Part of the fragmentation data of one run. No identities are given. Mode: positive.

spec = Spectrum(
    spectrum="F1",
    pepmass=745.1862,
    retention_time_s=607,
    ions=[(117.094, 11), (175.135, 13), (380.247, 11), (409.267, 14), (438.295, 15), (467.317, 14), (496.335, 13), (525.355, 9), (737.507, 10), (745.184, 100)]
)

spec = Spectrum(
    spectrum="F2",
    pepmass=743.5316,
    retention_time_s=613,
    ions=[(117.093, 97), (233.177, 70), (409.271, 87), (438.287, 100), (447.293, 92), (467.309, 71), (496.338, 71), (505.337, 93), (563.381, 62), (737.508, 81)]
)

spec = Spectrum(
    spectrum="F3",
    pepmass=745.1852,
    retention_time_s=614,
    ions=[(380.252, 10), (438.290, 8), (447.294, 11), (467.313, 12), (496.334, 11), (505.336, 9), (563.384, 12), (679.463, 10), (737.501, 10), (745.184, 100)]
)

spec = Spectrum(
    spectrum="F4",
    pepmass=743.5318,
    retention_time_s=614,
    ions=[(117.091, 73), (175.131, 60), (409.271, 71), (438.292, 68), (447.296, 84), (467.316, 97), (496.331, 100), (505.338, 84), (679.459, 61), (737.506, 96)]
)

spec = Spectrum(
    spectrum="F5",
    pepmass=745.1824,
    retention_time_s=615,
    ions=[(117.092, 11), (380.249, 9), (389.252, 8), (438.292, 10), (447.292, 9), (467.310, 9), (621.422, 9), (679.465, 8), (737.508, 9), (745.183, 100)]
)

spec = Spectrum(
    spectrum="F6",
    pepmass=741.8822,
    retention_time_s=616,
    ions=[(117.093, 99), (233.178, 78), (409.270, 80), (438.294, 98), (438.795, 93), (467.313, 99), (496.336, 100), (525.356, 90), (679.463, 83), (737.508, 92)]
)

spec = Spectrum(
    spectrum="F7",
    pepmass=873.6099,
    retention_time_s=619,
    ions=[(117.092, 7), (157.121, 7), (175.134, 8), (447.300, 6), (505.338, 6), (563.380, 9), (621.415, 8), (737.507, 6), (795.550, 8), (873.607, 100)]
)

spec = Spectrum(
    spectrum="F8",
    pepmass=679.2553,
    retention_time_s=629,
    ions=[(337.107, 50), (338.111, 10), (365.139, 100), (366.141, 25), (367.145, 3)]
)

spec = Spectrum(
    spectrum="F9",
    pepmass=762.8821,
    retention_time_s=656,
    ions=[(117.091, 91), (186.126, 60), (438.291, 71), (447.295, 63), (496.335, 60), (505.336, 100), (525.353, 74), (563.380, 57), (621.417, 72), (737.505, 69)]
)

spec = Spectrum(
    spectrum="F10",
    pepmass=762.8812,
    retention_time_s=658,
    ions=[(117.091, 91), (233.178, 66), (380.244, 61), (438.288, 100), (447.295, 77), (467.313, 92), (496.333, 69), (505.337, 68), (563.381, 99), (737.506, 93)]
)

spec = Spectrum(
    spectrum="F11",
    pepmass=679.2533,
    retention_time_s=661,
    ions=[(264.271, 2), (337.107, 51), (338.110, 10), (339.109, 2), (365.137, 100), (366.142, 21), (367.143, 4)]
)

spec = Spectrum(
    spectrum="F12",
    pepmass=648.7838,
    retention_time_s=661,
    ions=[(99.082, 7), (337.106, 100), (338.110, 14), (380.246, 7), (389.254, 10), (447.293, 9), (505.341, 15), (563.378, 10), (621.419, 9), (648.781, 57)]
)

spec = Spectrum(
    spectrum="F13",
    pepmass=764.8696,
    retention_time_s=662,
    ions=[(117.093, 14), (409.268, 19), (438.289, 22), (447.298, 17), (467.313, 22), (496.330, 14), (496.841, 14), (583.399, 14), (737.503, 20), (764.867, 100)]
)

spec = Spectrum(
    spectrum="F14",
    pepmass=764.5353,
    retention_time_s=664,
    ions=[(380.251, 15), (409.271, 14), (438.293, 13), (447.295, 14), (496.334, 13), (525.353, 12), (563.379, 14), (621.421, 13), (679.462, 13), (764.529, 100)]
)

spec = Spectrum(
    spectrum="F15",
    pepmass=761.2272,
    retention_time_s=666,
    ions=[(380.244, 66), (389.253, 72), (409.270, 73), (438.291, 100), (447.294, 79), (467.308, 96), (496.333, 94), (505.340, 72), (563.384, 72), (621.424, 75)]
)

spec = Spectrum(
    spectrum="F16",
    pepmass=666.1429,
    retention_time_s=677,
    ions=[(117.091, 59), (175.133, 54), (371.243, 57), (389.262, 47), (438.288, 100), (447.293, 86), (467.311, 49), (505.339, 55), (563.373, 55), (621.424, 66)]
)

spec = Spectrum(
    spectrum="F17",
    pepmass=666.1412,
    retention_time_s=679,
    ions=[(117.092, 77), (389.253, 76), (438.290, 46), (447.293, 100), (495.268, 64), (505.333, 81), (551.335, 69), (563.377, 70), (607.397, 45), (621.415, 60)]
)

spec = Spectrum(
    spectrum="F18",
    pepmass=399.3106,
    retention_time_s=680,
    ions=[(115.965, 5), (133.976, 10), (352.680, 15), (353.181, 6), (399.310, 100)]
)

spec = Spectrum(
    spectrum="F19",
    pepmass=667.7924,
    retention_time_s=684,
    ions=[(117.092, 8), (389.254, 18), (409.275, 8), (438.286, 11), (447.295, 12), (496.275, 10), (496.335, 8), (505.337, 12), (665.567, 8), (667.793, 100)]
)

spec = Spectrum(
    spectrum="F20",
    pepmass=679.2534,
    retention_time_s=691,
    ions=[(337.105, 41), (338.110, 8), (365.137, 100), (366.141, 17), (367.140, 3), (447.298, 2), (467.318, 3)]
)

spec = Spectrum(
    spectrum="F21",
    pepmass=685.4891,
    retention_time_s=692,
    ions=[(117.091, 92), (380.248, 48), (409.271, 59), (438.291, 74), (447.293, 69), (467.311, 64), (496.334, 59), (505.337, 100), (563.375, 53), (679.454, 53)]
)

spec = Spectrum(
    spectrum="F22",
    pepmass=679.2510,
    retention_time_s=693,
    ions=[(117.091, 3), (313.202, 2), (337.106, 45), (338.109, 13), (365.138, 100), (366.142, 23), (367.143, 4), (409.263, 2), (621.418, 2)]
)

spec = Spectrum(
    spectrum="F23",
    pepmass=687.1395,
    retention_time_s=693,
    ions=[(117.092, 10), (371.245, 10), (380.749, 8), (447.294, 14), (467.306, 8), (496.329, 8), (621.417, 9), (679.460, 12), (685.449, 9), (687.141, 100)]
)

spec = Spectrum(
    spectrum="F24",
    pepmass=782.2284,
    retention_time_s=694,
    ions=[(99.081, 64), (117.091, 98), (175.132, 65), (186.126, 54), (389.250, 50), (409.281, 50), (467.315, 100), (496.330, 63), (505.334, 51), (737.504, 58)]
)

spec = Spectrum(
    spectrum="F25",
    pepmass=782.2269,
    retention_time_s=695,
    ions=[(175.133, 55), (186.124, 57), (409.270, 100), (438.293, 79), (447.301, 49), (467.313, 67), (496.329, 98), (505.338, 85), (525.352, 48), (525.855, 54)]
)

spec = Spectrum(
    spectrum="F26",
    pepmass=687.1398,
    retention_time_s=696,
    ions=[(389.258, 8), (409.266, 7), (438.287, 9), (447.296, 9), (467.808, 6), (505.338, 8), (563.381, 8), (621.419, 9), (679.466, 8), (687.140, 100)]
)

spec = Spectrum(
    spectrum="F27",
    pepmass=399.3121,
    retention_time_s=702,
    ions=[(115.965, 12), (133.975, 6), (397.297, 6), (399.309, 100)]
)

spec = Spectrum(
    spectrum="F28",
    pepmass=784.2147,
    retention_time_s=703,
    ions=[(380.247, 14), (409.275, 17), (438.289, 16), (447.296, 20), (467.317, 15), (496.335, 15), (525.353, 15), (583.398, 13), (737.502, 14), (784.213, 100)]
)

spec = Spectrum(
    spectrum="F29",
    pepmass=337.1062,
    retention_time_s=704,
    ions=[(115.968, 5), (335.180, 9), (337.106, 100)]
)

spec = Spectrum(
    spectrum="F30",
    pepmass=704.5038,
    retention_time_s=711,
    ions=[(117.091, 3), (175.136, 5), (186.124, 4), (365.138, 100), (366.140, 14), (380.246, 5), (409.271, 4), (438.290, 5), (496.837, 4), (679.468, 5)]
)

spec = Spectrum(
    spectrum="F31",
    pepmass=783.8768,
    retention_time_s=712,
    ions=[(117.092, 10), (351.228, 8), (438.792, 9), (447.293, 14), (467.317, 7), (496.331, 11), (525.359, 9), (679.466, 9), (737.504, 10), (783.878, 100)]
)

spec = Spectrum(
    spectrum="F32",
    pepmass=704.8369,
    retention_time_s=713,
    ions=[(175.133, 5), (365.065, 5), (365.137, 100), (366.142, 16), (438.291, 5), (447.295, 5), (467.310, 8), (505.340, 8), (563.378, 6), (621.429, 6)]
)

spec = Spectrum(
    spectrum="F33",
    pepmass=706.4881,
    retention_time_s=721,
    ions=[(186.127, 5), (365.137, 100), (366.141, 22), (409.270, 7), (438.287, 6), (467.319, 6), (563.372, 5), (621.420, 5), (679.457, 5), (706.488, 78)]
)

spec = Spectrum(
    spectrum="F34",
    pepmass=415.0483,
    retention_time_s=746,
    ions=[(105.034, 46), (149.060, 100), (150.064, 13), (150.985, 10), (176.999, 6), (195.009, 8), (212.982, 12), (230.995, 8), (239.001, 22), (283.027, 31)]
)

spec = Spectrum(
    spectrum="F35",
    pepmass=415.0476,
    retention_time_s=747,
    ions=[(105.035, 23), (149.060, 100), (150.064, 10), (150.984, 11), (177.001, 5), (195.011, 6), (212.985, 11), (239.000, 16), (283.026, 23), (284.031, 4)]
)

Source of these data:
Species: Homo sapiens
MS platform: maXis
Preparation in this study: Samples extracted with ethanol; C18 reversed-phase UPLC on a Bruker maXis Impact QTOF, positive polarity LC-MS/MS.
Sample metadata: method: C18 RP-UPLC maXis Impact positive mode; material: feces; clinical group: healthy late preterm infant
